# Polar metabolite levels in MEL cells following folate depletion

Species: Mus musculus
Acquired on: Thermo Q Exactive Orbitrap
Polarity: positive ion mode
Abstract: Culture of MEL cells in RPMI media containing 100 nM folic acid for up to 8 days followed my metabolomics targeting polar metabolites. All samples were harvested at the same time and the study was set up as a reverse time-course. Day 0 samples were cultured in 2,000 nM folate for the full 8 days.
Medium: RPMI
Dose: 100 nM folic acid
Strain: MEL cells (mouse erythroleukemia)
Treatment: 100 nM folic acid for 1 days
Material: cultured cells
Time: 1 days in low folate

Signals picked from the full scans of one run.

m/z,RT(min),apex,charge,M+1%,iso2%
73.063,14.28,6.8e4,-,-,-
254.092,14.31,2.8e5,-,-,-
714.893,14.31,2.6e5,-,-,-
149.013,14.31,8.8e4,-,-,-
100.112,14.31,7.7e4,-,-,-
212.164,14.31,6.8e4,-,-,-
371.212,14.31,4.5e5,1,18,-
219.108,14.33,5.8e5,-,-,-
386.206,14.33,5.6e5,1,14,1
158.092,14.33,5.2e5,-,-,-
933.283,14.33,2.2e5,-,-,-
213.075,14.33,1.3e5,-,-,-
235.047,14.33,9.2e4,-,-,-
241.064,14.33,8.1e4,-,-,-
539.992,14.33,7.1e4,-,-,-
358.233,14.33,6.0e4,-,-,-
145.108,14.35,3.6e5,-,-,-
174.088,14.35,2.5e5,-,-,-
129.113,14.35,2.2e5,-,-,-
146.092,14.35,1.9e5,-,-,-
436.342,14.35,1.8e5,-,-,-
207.109,14.35,1.2e5,-,-,-
779.789,14.35,1.1e5,-,-,-
128.082,14.35,9.4e4,-,-,-
247.176,14.35,7.7e4,-,-,-
387.176,14.35,5.7e4,-,-,-
159.168,14.35,5.7e4,-,-,-
393.194,14.36,1.4e5,-,-,-
173.103,14.38,4.3e5,-,-,-
138.105,14.38,4.0e5,-,-,-
175.181,14.38,2.5e5,-,-,-
779.427,14.38,2.4e5,-,-,-
198.104,14.38,1.2e5,-,-,-
247.165,14.38,8.5e4,-,-,-
187.131,14.38,7.5e4,-,-,-
235.098,14.38,6.9e4,-,-,-
391.052,14.38,6.8e4,-,-,-
276.074,14.38,6.5e4,-,-,-
75.076,14.38,6.3e4,-,-,-
368.196,14.38,5.8e4,-,-,-
158.117,14.38,5.6e4,-,-,-
409.158,14.38,6.2e4,-,-,-
184.124,14.40,6.1e5,-,-,-
219.083,14.40,4.0e5,-,-,-
210.196,14.40,3.4e5,-,-,-
359.238,14.40,2.1e5,1,5,-
235.057,14.40,7.8e4,-,-,-
319.030,14.40,7.8e4,-,-,-
227.175,14.40,7.4e4,-,-,-
381.220,14.40,7.4e4,-,-,-
715.144,14.40,6.0e4,-,-,-
356.243,14.40,6.0e4,-,-,-
428.036,14.41,1.6e5,1,6,-
117.139,14.43,9.7e4,-,-,-
195.088,14.43,6.4e4,-,-,-
779.701,14.45,1.7e5,-,-,-
175.041,14.48,1.2e5,-,-,-
91.743,14.48,7.4e4,-,-,-
73.063,14.48,5.8e4,-,-,-
714.476,14.50,3.1e5,2,80,-
147.168,14.50,1.9e5,-,-,-
172.097,14.50,6.2e4,-,-,-
259.075,14.50,5.9e4,-,-,-
779.791,14.52,7.3e4,-,-,-
259.238,14.52,6.5e4,-,-,-
186.196,14.55,2.2e5,-,-,-
779.609,14.55,1.3e5,-,-,-
175.041,14.55,8.4e4,-,-,-
241.154,14.55,7.9e4,-,-,-
116.107,14.55,7.2e4,-,-,-
252.163,14.57,2.1e5,-,-,-
159.149,14.57,2.1e5,-,-,-
140.126,14.57,1.6e5,-,-,-
175.134,14.57,8.3e4,-,-,-
582.272,14.57,6.8e4,-,-,-
118.123,14.57,6.6e4,-,-,-
120.102,14.57,6.5e4,-,-,-
187.180,14.57,6.5e4,-,-,-
153.051,14.57,5.7e4,-,-,-
240.142,14.57,5.6e4,-,-,-
87.092,14.60,8.0e4,-,-,-
145.985,14.60,6.2e4,-,-,-
150.112,14.62,9.5e4,-,-,-
263.146,14.62,6.7e4,-,-,-
252.144,14.62,6.3e4,-,-,-
172.152,14.62,6.1e4,-,-,-
230.139,14.62,5.6e4,-,-,-
237.196,14.62,5.6e4,-,-,-
175.128,14.65,2.8e5,-,-,-
708.511,14.65,5.8e4,-,-,-
437.345,14.67,5.9e4,-,-,-
140.997,14.67,5.7e4,-,-,-
185.184,14.70,6.9e4,-,-,-
257.153,14.77,7.3e4,-,-,-
339.264,14.82,3.1e5,-,-,-
779.700,14.82,7.7e4,-,-,-
464.373,14.83,6.4e4,-,-,-
714.476,14.90,1.1e5,-,-,-
182.165,14.92,2.2e5,-,-,-
148.060,14.92,6.3e4,-,-,-
